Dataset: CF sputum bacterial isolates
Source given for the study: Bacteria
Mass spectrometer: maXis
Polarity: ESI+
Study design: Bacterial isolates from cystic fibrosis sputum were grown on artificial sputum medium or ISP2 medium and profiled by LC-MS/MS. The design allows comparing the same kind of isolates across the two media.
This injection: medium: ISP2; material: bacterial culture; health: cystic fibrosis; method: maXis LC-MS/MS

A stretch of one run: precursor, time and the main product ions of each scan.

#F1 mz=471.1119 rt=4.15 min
|m/z (Th)|rel_int (%)|
|---:|---:|
|452.0706|23|
|430.0894|18|
|376.0750|15|
|333.9323|16|
|322.0601|16|
|321.9510|22|
|276.1707|25|
|269.0392|18|
|268.1848|18|
|267.9796|18|
|267.1107|17|
|265.1114|17|
|253.0391|21|
|248.0553|22|
|247.0422|56|
|245.2293|16|
|245.1879|23|
|245.1285|20|
|244.1659|100|
|230.1436|20|
|229.1327|21|
|228.2211|16|
|227.1232|21|
|224.7836|20|
|211.0770|20|
|134.9892|23|
|123.0749|24|
|116.0593|20|

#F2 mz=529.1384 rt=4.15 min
|m/z (Th)|rel_int (%)|
|---:|---:|
|529.1315|100|
|527.3146|52|
|527.1591|46|
|432.9079|38|
|410.1736|46|
|389.1584|38|
|382.2619|63|
|369.1544|38|
|359.0713|34|
|358.1746|39|
|357.1774|69|
|315.1105|36|
|296.2541|34|
|288.2902|40|
|286.1822|50|
|284.1970|34|
|284.1663|35|
|272.1992|85|
|270.1812|49|
|269.9471|35|
|269.1012|34|
|260.1576|39|
|247.1429|37|
|244.1663|58|
|242.1638|41|
|211.1253|34|
|128.1028|44|
|123.0992|37|

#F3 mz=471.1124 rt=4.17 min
|m/z (Th)|rel_int (%)|
|---:|---:|
|454.0780|9|
|433.1606|8|
|378.1451|9|
|343.9242|9|
|340.1123|11|
|336.1356|11|
|332.0952|10|
|288.1935|9|
|286.1858|12|
|283.1945|12|
|250.9767|10|
|249.0577|8|
|248.0434|14|
|247.0407|100|
|246.9241|12|
|246.1647|11|
|245.1693|16|
|244.1656|51|
|244.0835|8|
|243.0817|12|
|233.0647|9|
|230.1526|14|
|229.1296|8|
|229.0756|9|
|228.1370|8|
|207.0515|12|
|179.0966|12|
|121.0657|10|

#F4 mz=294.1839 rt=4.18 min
|m/z (Th)|rel_int (%)|
|---:|---:|
|283.0305|29|
|277.9706|29|
|271.9548|56|
|270.0060|46|
|259.9696|46|
|247.0366|31|
|236.0172|29|
|231.0976|35|
|222.9321|36|
|212.1167|30|
|210.0787|43|
|196.0689|34|
|195.9380|31|
|186.0851|46|
|184.0752|30|
|175.9948|38|
|175.0301|39|
|174.0522|30|
|159.0620|100|
|157.9882|47|
|150.1844|31|
|141.0429|29|
|132.9879|31|
|123.1125|42|
|120.0324|44|
|119.0123|29|
|116.0379|29|
|103.0955|32|

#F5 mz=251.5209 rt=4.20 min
|m/z (Th)|rel_int (%)|
|---:|---:|
|236.0386|17|
|234.9578|23|
|233.0464|17|
|231.0552|29|
|222.1307|21|
|219.0118|20|
|218.0104|18|
|210.0037|21|
|208.0793|16|
|208.0477|18|
|207.0527|74|
|204.9314|19|
|197.0647|23|
|190.0590|17|
|184.1022|25|
|183.0589|20|
|182.0884|23|
|182.0418|100|
|179.0567|46|
|177.1369|17|
|175.0274|18|
|151.0561|40|
|139.0392|20|
|137.9480|24|
|134.0523|23|
|123.1103|27|
|107.8667|22|
|45.9001|16|

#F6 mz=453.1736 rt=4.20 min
|m/z (Th)|rel_int (%)|
|---:|---:|
|408.9094|39|
|391.2768|35|
|371.0261|35|
|367.1312|43|
|336.9056|44|
|330.1655|38|
|328.0793|50|
|307.1409|37|
|293.9110|39|
|289.2093|37|
|288.0465|39|
|287.1456|35|
|273.1990|100|
|272.2023|36|
|272.1963|59|
|271.1875|72|
|239.0929|42|
|239.0191|42|
|233.1315|34|
|231.1611|37|
|230.1518|36|
|229.1328|43|
|223.0866|39|
|210.1595|43|
|181.0857|45|
|178.0888|47|
|165.1320|38|
|157.0767|40|

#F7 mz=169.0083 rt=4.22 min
|m/z (Th)|rel_int (%)|
|---:|---:|
|167.1529|23|
|167.0500|100|
|161.0085|38|
|159.0204|92|
|152.9437|64|
|151.0243|81|
|150.1186|98|
|150.0406|78|
|150.0162|100|
|144.0072|72|
|141.0499|38|
|141.0051|73|
|139.1354|55|
|135.0124|89|
|124.0259|94|
|119.0340|50|
|110.9740|66|
|104.0127|83|

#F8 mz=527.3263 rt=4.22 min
|m/z (Th)|rel_int (%)|
|---:|---:|
|527.3188|47|
|516.1262|31|
|457.4248|35|
|442.0336|30|
|393.6969|32|
|385.1458|34|
|381.2593|32|
|364.4067|37|
|295.9885|35|
|288.2322|30|
|288.1933|39|
|287.1907|37|
|286.1766|100|
|285.1981|54|
|284.1953|53|
|282.2812|39|
|282.1141|44|
|272.1948|77|
|270.1828|61|
|263.1067|35|
|258.1852|46|
|244.1650|54|
|244.1214|41|
|211.1267|31|
|204.1119|30|
|200.1687|35|
|197.0619|31|
|119.0795|72|

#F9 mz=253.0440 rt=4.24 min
|m/z (Th)|rel_int (%)|
|---:|---:|
|251.1155|17|
|249.9943|19|
|241.0659|15|
|237.0291|18|
|236.0448|15|
|225.0606|27|
|224.0922|20|
|222.0833|16|
|219.0259|20|
|219.0164|15|
|219.0098|20|
|210.0932|16|
|209.0517|19|
|208.0529|16|
|207.0493|100|
|205.0710|16|
|199.9943|15|
|196.0327|19|
|185.0743|36|
|184.0694|33|
|180.0564|17|
|179.0546|33|
|178.0490|21|
|167.0089|19|
|159.0609|21|
|155.1155|16|
|133.0567|17|
|121.0220|17|

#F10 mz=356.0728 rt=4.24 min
|m/z (Th)|rel_int (%)|
|---:|---:|
|354.3413|20|
|354.2806|23|
|338.2034|22|
|312.0805|20|
|298.1008|20|
|277.9856|22|
|273.0495|58|
|272.0959|20|
|264.1276|25|
|262.0499|28|
|260.1615|34|
|256.0508|21|
|256.0197|20|
|255.0383|36|
|253.0406|100|
|249.1425|22|
|243.0687|27|
|225.0591|45|
|207.0482|55|
|196.8330|25|
|184.2009|23|
|182.0750|22|
|181.0750|21|
|175.0327|22|
|144.0574|22|
|140.1417|25|
|111.1166|20|
|108.8817|28|

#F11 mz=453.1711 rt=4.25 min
|m/z (Th)|rel_int (%)|
|---:|---:|
|446.2644|42|
|434.9554|26|
|385.0132|28|
|375.2267|23|
|365.0908|23|
|321.1182|30|
|304.1079|24|
|286.1789|23|
|275.0642|45|
|274.0521|32|
|272.2003|100|
|270.1859|33|
|268.1653|23|
|253.0392|29|
|244.1587|27|
|241.0938|26|
|232.1327|95|
|230.2424|30|
|230.1498|58|
|228.1291|32|
|225.0582|38|
|223.0777|33|
|172.0735|34|
|146.9735|44|
|122.0089|39|
|110.8588|31|
|91.8768|33|
|71.9026|28|

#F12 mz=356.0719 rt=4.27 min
|m/z (Th)|rel_int (%)|
|---:|---:|
|354.3365|6|
|353.1989|8|
|312.7133|6|
|281.0179|8|
|278.0450|6|
|274.0508|9|
|273.0525|16|
|263.0073|8|
|262.0431|31|
|260.1603|9|
|256.7618|6|
|255.0381|23|
|254.0418|10|
|253.8055|6|
|253.0399|100|
|250.0444|8|
|238.0275|6|
|237.0276|21|
|226.0648|7|
|225.0605|28|
|221.1057|6|
|219.0214|12|
|208.0543|14|
|207.0501|52|
|198.0686|6|
|181.0676|9|
|179.0557|10|
|130.0580|6|

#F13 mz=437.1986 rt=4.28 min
|m/z (Th)|rel_int (%)|
|---:|---:|
|437.1923|100|
|426.0524|95|
|418.2596|29|
|417.0723|27|
|412.2915|31|
|391.9774|35|
|381.0956|28|
|378.0914|30|
|374.0980|28|
|331.0950|28|
|320.9932|38|
|306.0746|28|
|305.0730|30|
|303.1138|53|
|297.0847|33|
|272.0891|38|
|263.1485|29|
|258.1889|35|
|241.0379|30|
|219.1634|35|
|213.0651|38|
|211.0800|62|
|210.0739|35|
|198.0770|27|
|189.0645|35|
|177.1579|37|
|147.1084|40|
|82.1169|35|

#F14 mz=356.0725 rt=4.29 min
|m/z (Th)|rel_int (%)|
|---:|---:|
|335.0523|4|
|317.0456|10|
|299.0286|13|
|291.0647|6|
|274.0554|7|
|273.0481|31|
|262.0444|41|
|256.0388|7|
|255.0378|30|
|254.0459|4|
|253.0392|100|
|244.0320|17|
|238.0379|4|
|237.0267|21|
|226.0633|10|
|225.0593|29|
|219.0182|13|
|208.0518|12|
|207.0497|93|
|181.0691|6|
|179.0555|7|
|166.8337|4|
|147.8790|6|

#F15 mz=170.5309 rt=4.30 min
|m/z (Th)|rel_int (%)|
|---:|---:|
|168.0309|34|
|162.1361|4|
|162.0500|20|
|159.0177|100|
|156.0607|27|
|155.0532|13|
|155.0011|18|
|152.1190|9|
|152.0331|8|
|151.0142|23|
|150.0110|60|
|145.0594|15|
|141.0945|9|
|141.0095|28|
|134.9936|22|
|131.0786|30|
|117.0622|15|
|95.0753|18|
|91.0849|32|

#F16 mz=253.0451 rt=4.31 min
|m/z (Th)|rel_int (%)|
|---:|---:|
|251.0183|17|
|241.1520|17|
|241.0223|22|
|237.8973|15|
|237.0312|47|
|226.0631|14|
|225.8405|14|
|225.0605|38|
|223.0922|14|
|216.9333|15|
|214.9073|19|
|208.0513|31|
|207.0503|83|
|186.0873|19|
|185.0737|13|
|184.2234|14|
|184.0692|42|
|183.1098|16|
|179.0555|100|
|172.0670|32|
|168.0748|33|
|164.7945|14|
|159.0600|31|
|155.0285|14|
|151.1097|19|
|141.0048|16|
|119.9734|18|
|59.9682|16|

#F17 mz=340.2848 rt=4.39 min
|m/z (Th)|rel_int (%)|
|---:|---:|
|330.3896|19|
|288.0565|21|
|283.0170|23|
|282.1006|16|
|268.0251|18|
|256.2553|17|
|252.9062|18|
|251.1059|22|
|244.1636|100|
|242.9259|28|
|242.1482|36|
|229.1628|22|
|224.1904|19|
|224.0712|18|
|222.0180|21|
|221.1058|22|
|213.8850|19|
|211.0776|20|
|199.1313|22|
|198.0434|17|
|197.0591|29|
|190.0233|21|
|188.0537|21|
|186.0510|21|
|177.1051|21|
|176.0607|19|
|167.0963|20|
|160.0732|25|

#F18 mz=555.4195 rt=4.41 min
|m/z (Th)|rel_int (%)|
|---:|---:|
|454.9774|5|
|362.8742|5|
|340.9128|6|
|324.2849|5|
|314.3059|7|
|314.2107|5|
|313.3648|5|
|313.2505|29|
|312.2472|100|
|298.2131|12|
|296.1940|5|
|288.1884|10|
|284.1923|5|
|277.7038|5|
|277.1504|5|
|274.2762|6|
|273.1176|5|
|270.1809|15|
|246.9648|6|
|245.8560|6|
|244.1694|5|
|223.0777|5|
|211.0824|5|
|205.0853|6|
|179.0647|6|
|168.0571|5|
|133.0958|6|
|70.0653|6|

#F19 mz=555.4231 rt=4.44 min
|m/z (Th)|rel_int (%)|
|---:|---:|
|553.3419|8|
|531.8520|10|
|398.1826|8|
|398.0833|10|
|385.2125|10|
|363.1623|12|
|313.2487|25|
|312.2471|100|
|310.2670|10|
|298.2117|8|
|297.2570|16|
|296.2510|8|
|288.1966|25|
|287.1896|13|
|286.1806|13|
|285.1456|9|
|273.1998|14|
|272.1943|27|
|270.1825|20|
|270.0925|10|
|268.2208|8|
|261.1002|8|
|255.1515|8|
|179.1446|9|
|145.8444|8|
|144.0742|8|
|101.0512|8|
|78.0891|8|

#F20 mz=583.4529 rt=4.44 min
|m/z (Th)|rel_int (%)|
|---:|---:|
|521.2876|24|
|505.3356|19|
|449.1356|22|
|441.0682|20|
|434.0598|18|
|430.8079|23|
|411.0850|19|
|387.1909|18|
|379.1914|18|
|356.2721|19|
|340.2812|100|
|330.2018|21|
|314.2248|20|
|314.0168|23|
|313.2508|24|
|312.2466|93|
|312.2002|22|
|300.6863|22|
|299.1737|18|
|299.0636|19|
|298.2123|19|
|296.2473|21|
|272.1945|19|
|270.1773|38|
|211.0762|19|
|197.0593|19|
|194.8201|21|
|124.9028|21|

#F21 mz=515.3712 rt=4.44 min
|m/z (Th)|rel_int (%)|
|---:|---:|
|451.4957|9|
|445.1137|9|
|435.3250|9|
|429.2359|9|
|362.2075|9|
|310.2697|9|
|295.0922|9|
|275.2062|14|
|274.2643|15|
|274.1778|19|
|273.1999|29|
|272.2535|10|
|272.1953|93|
|271.1887|9|
|270.1808|43|
|266.1362|9|
|260.1628|8|
|258.1833|19|
|258.1465|13|
|256.1652|11|
|245.1726|20|
|244.1655|100|
|242.1489|17|
|234.0621|10|
|219.2373|9|
|217.0422|8|
|156.9422|9|
|151.0953|10|

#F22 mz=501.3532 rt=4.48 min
|m/z (Th)|rel_int (%)|
|---:|---:|
|499.3201|11|
|470.0726|11|
|403.0727|13|
|350.8177|13|
|314.1190|12|
|313.1007|11|
|310.2766|10|
|296.0844|11|
|281.1259|11|
|272.2147|14|
|271.1894|12|
|270.1848|36|
|261.1676|23|
|260.1597|39|
|259.1874|21|
|259.0562|11|
|258.1830|43|
|258.1092|12|
|246.1462|11|
|245.1666|14|
|244.1656|100|
|244.0935|11|
|243.1540|14|
|242.1525|20|
|230.1527|11|
|224.0833|11|
|193.0717|10|
|186.0864|11|

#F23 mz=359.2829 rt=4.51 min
|m/z (Th)|rel_int (%)|
|---:|---:|
|339.2140|23|
|300.2862|92|
|297.0644|20|
|291.1785|19|
|261.1655|33|
|260.1588|100|
|233.1893|18|
|232.0726|18|
|228.1641|20|
|224.1696|17|
|220.8013|24|
|211.0764|20|
|208.0478|19|
|193.1242|20|
|185.1295|22|
|180.9198|20|
|175.0564|19|
|173.0772|18|
|171.1286|17|
|162.0453|19|
|159.0705|26|
|153.1190|39|
|150.1210|18|
|141.1232|22|
|124.1102|17|
|123.8665|26|
|121.0942|22|
|87.9713|19|

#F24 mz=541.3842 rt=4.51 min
|m/z (Th)|rel_int (%)|
|---:|---:|
|437.1876|20|
|361.4088|15|
|349.6708|21|
|330.0101|16|
|314.1754|17|
|300.2254|14|
|300.1862|16|
|298.2658|15|
|298.2125|23|
|297.2588|41|
|296.2535|51|
|286.1744|24|
|284.1932|24|
|282.1441|15|
|281.2493|20|
|272.1978|100|
|271.1851|19|
|270.1802|34|
|266.1508|31|
|256.1677|15|
|245.1727|17|
|244.7436|13|
|244.1690|23|
|242.1465|26|
|163.9479|14|
|151.0757|15|
|130.8239|14|
|117.0840|18|

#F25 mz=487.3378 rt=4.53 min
|m/z (Th)|rel_int (%)|
|---:|---:|
|336.8503|5|
|303.0119|4|
|300.9134|4|
|291.0552|4|
|280.0755|5|
|260.1619|9|
|259.1806|7|
|258.1808|15|
|246.1488|4|
|245.1658|30|
|244.2511|5|
|244.2173|4|
|244.1642|100|
|242.1492|7|
|231.1508|10|
|230.1503|15|
|173.7843|4|

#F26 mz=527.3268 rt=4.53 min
|m/z (Th)|rel_int (%)|
|---:|---:|
|510.3021|24|
|488.9614|26|
|411.1809|24|
|395.4826|27|
|381.2553|45|
|357.1867|24|
|332.0728|30|
|324.0728|28|
|298.2191|29|
|296.2497|61|
|286.1770|72|
|284.1927|35|
|283.1538|26|
|282.1504|26|
|273.1564|24|
|272.1982|88|
|271.1772|38|
|270.1845|83|
|260.1649|50|
|258.1803|100|
|257.1636|24|
|245.1634|26|
|244.1606|64|
|241.1211|25|
|231.1473|24|
|230.1489|44|
|211.1255|72|
|135.1069|24|

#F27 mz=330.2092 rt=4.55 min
|m/z (Th)|rel_int (%)|
|---:|---:|
|313.1946|46|
|312.1918|100|
|300.1232|19|
|292.9117|18|
|287.1347|18|
|268.1124|16|
|231.1483|31|
|230.1493|84|
|228.1007|49|
|214.1190|21|
|212.0871|20|
|202.0831|16|
|200.1002|21|
|199.0929|37|
|199.0157|17|
|198.0861|35|
|188.0678|19|
|186.0814|18|
|185.0762|20|
|184.0656|31|
|183.0611|20|
|172.0702|22|
|160.0701|38|
|159.0603|40|
|135.1114|23|
|109.8760|17|
|102.1378|16|
|102.0393|16|

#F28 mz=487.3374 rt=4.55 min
|m/z (Th)|rel_int (%)|
|---:|---:|
|332.9577|4|
|260.1660|4|
|258.1783|15|
|246.1651|4|
|245.1658|20|
|244.1642|100|
|242.1043|6|
|238.0873|4|
|231.1489|7|
|230.1478|24|
|203.1064|5|
|140.9858|4|
|107.0785|4|

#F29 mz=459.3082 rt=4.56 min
|m/z (Th)|rel_int (%)|
|---:|---:|
|440.3113|11|
|398.8246|9|
|379.0662|16|
|355.0364|11|
|348.1089|8|
|330.1609|8|
|285.0651|10|
|280.3383|10|
|274.1772|15|
|259.0334|8|
|242.0486|10|
|241.0343|10|
|240.0007|8|
|236.9589|9|
|233.0731|12|
|232.8029|8|
|231.1508|20|
|230.1488|100|
|228.0161|9|
|226.1094|11|
|223.2464|14|
|218.0979|11|
|203.0695|10|
|177.9635|11|
|173.0765|10|
|172.9432|8|
|143.9805|9|
|126.0926|8|

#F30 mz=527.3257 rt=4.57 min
|m/z (Th)|rel_int (%)|
|---:|---:|
|512.6911|20|
|509.9872|16|
|479.1909|17|
|428.9586|16|
|357.1852|25|
|310.2688|22|
|298.2178|29|
|288.1934|47|
|286.1745|100|
|285.1979|24|
|284.1975|44|
|282.1415|21|
|278.1574|16|
|272.2008|91|
|271.1845|37|
|270.1802|76|
|266.1485|22|
|260.1628|49|
|258.1818|38|
|256.2565|17|
|256.1722|17|
|252.1405|17|
|246.9453|16|
|245.1664|31|
|244.1625|41|
|242.1494|23|
|235.8761|18|
|169.0424|18|
